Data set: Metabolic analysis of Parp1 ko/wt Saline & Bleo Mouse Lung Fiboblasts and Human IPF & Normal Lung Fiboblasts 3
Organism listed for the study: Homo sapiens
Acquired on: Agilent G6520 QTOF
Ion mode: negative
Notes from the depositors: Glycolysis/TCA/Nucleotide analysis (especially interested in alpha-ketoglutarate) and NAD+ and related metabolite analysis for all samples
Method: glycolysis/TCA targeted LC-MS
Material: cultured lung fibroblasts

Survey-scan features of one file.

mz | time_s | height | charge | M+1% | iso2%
450.103 | 10 | 5.0e2 | - | - | -
388.135 | 11 | 5.1e2 | - | - | -
211.065 | 12 | 7.3e2 | - | - | -
280.974 | 12 | 5.9e2 | - | - | -
232.922 | 12 | 5.1e2 | - | - | -
152.933 | 13 | 7.1e2 | - | - | -
692.978 | 15 | 5.1e2 | - | - | -
329.092 | 18 | 5.8e2 | - | - | -
724.492 | 20 | 5.0e2 | - | - | -
935.966 | 21 | 7.7e2 | - | - | -
1036.069 | 21 | 6.7e2 | - | - | -
187.096 | 21 | 6.3e2 | - | - | -
265.145 | 21 | 6.2e2 | - | - | -
962.998 | 21 | 5.2e2 | - | - | -
840.004 | 21 | 5.1e2 | - | - | -
209.066 | 21 | 5.0e2 | - | - | -
305.017 | 22 | 9.8e2 | - | - | -
999.020 | 22 | 9.3e2 | - | - | -
113.022 | 22 | 8.7e2 | - | - | -
960.980 | 22 | 6.6e2 | - | - | -
387.017 | 22 | 6.6e2 | - | - | -
882.996 | 22 | 6.2e2 | - | - | -
608.102 | 23 | 5.0e2 | - | - | -
305.248 | 24 | 9.3e2 | - | - | -
984.986 | 24 | 7.7e2 | - | - | -
158.081 | 25 | 7.3e2 | - | - | -
130.089 | 25 | 7.0e2 | - | - | -
582.956 | 25 | 5.3e2 | - | - | -
1005.009 | 25 | 5.1e2 | - | - | -
210.932 | 26 | 7.6e2 | - | - | -
481.963 | 26 | 6.4e2 | - | - | -
387.008 | 26 | 5.7e2 | - | - | -
177.039 | 27 | 9.4e2 | - | - | -
258.916 | 27 | 6.5e2 | - | - | -
298.998 | 27 | 6.5e2 | - | - | -
152.931 | 29 | 1.0e3 | - | - | -
130.085 | 29 | 5.2e2 | - | - | -
417.069 | 30 | 8.1e2 | - | - | -
345.007 | 30 | 5.7e2 | - | - | -
134.998 | 30 | 4.8e2 | - | - | -
325.010 | 31 | 7.1e2 | - | - | -
1006.982 | 31 | 6.1e2 | - | - | -
469.948 | 31 | 5.6e2 | - | - | -
138.018 | 31 | 5.2e2 | - | - | -
113.019 | 32 | 6.9e2 | - | - | -
858.978 | 32 | 6.4e2 | - | - | -
183.005 | 33 | 9.3e2 | - | - | -
952.020 | 33 | 5.7e2 | - | - | -
339.028 | 34 | 5.7e2 | - | - | -
293.178 | 34 | 5.3e2 | - | - | -
487.297 | 34 | 4.9e2 | - | - | -
449.097 | 35 | 5.3e2 | - | - | -
884.015 | 37 | 8.5e2 | - | - | -
210.929 | 37 | 7.6e2 | - | - | -
277.046 | 37 | 7.2e2 | - | - | -
181.006 | 37 | 7.1e2 | - | - | -
258.920 | 37 | 5.8e2 | - | - | -
608.101 | 37 | 5.2e2 | - | - | -
417.074 | 38 | 9.9e2 | - | - | -
305.247 | 38 | 7.4e2 | - | - | -
211.064 | 38 | 6.2e2 | - | - | -
171.101 | 39 | 1.0e3 | - | - | -
250.037 | 39 | 7.3e2 | - | - | -
882.017 | 39 | 5.0e2 | - | - | -
269.244 | 41 | 7.9e2 | - | - | -
962.993 | 41 | 4.9e2 | - | - | -
897.022 | 42 | 8.3e2 | - | - | -
725.507 | 42 | 7.4e2 | - | - | -
935.969 | 43 | 6.8e2 | - | - | -
92.926 | 43 | 5.5e2 | - | - | -
271.085 | 45 | 7.4e2 | - | - | -
339.033 | 45 | 6.4e2 | - | - | -
724.499 | 45 | 5.7e2 | - | - | -
347.086 | 45 | 5.1e2 | - | - | -
258.919 | 46 | 6.6e2 | - | - | -
286.100 | 46 | 5.9e2 | - | - | -
197.807 | 47 | 5.6e2 | - | - | -
692.961 | 47 | 5.5e2 | - | - | -
469.940 | 48 | 7.0e2 | - | - | -
481.966 | 49 | 7.2e2 | - | - | -
286.104 | 50 | 7.2e2 | - | - | -
316.067 | 50 | 7.0e2 | - | - | -
968.998 | 50 | 6.1e2 | - | - | -
388.132 | 50 | 5.6e2 | - | - | -
158.080 | 50 | 5.2e2 | - | - | -
303.229 | 51 | 5.9e2 | - | - | -
187.096 | 51 | 5.7e2 | - | - | -
112.984 | 51 | 5.6e2 | - | - | -
423.088 | 52 | 7.8e2 | - | - | -
116.070 | 52 | 5.1e2 | - | - | -
242.216 | 52 | 4.9e2 | - | - | -
199.168 | 53 | 8.6e2 | - | - | -
209.069 | 53 | 6.9e2 | - | - | -
176.894 | 53 | 6.8e2 | - | - | -
423.096 | 53 | 4.9e2 | - | - | -
305.018 | 54 | 1.0e3 | - | - | -
269.245 | 54 | 1.0e3 | - | - | -
171.099 | 54 | 9.6e2 | - | - | -
242.175 | 54 | 9.3e2 | - | - | -
387.015 | 54 | 7.3e2 | - | - | -
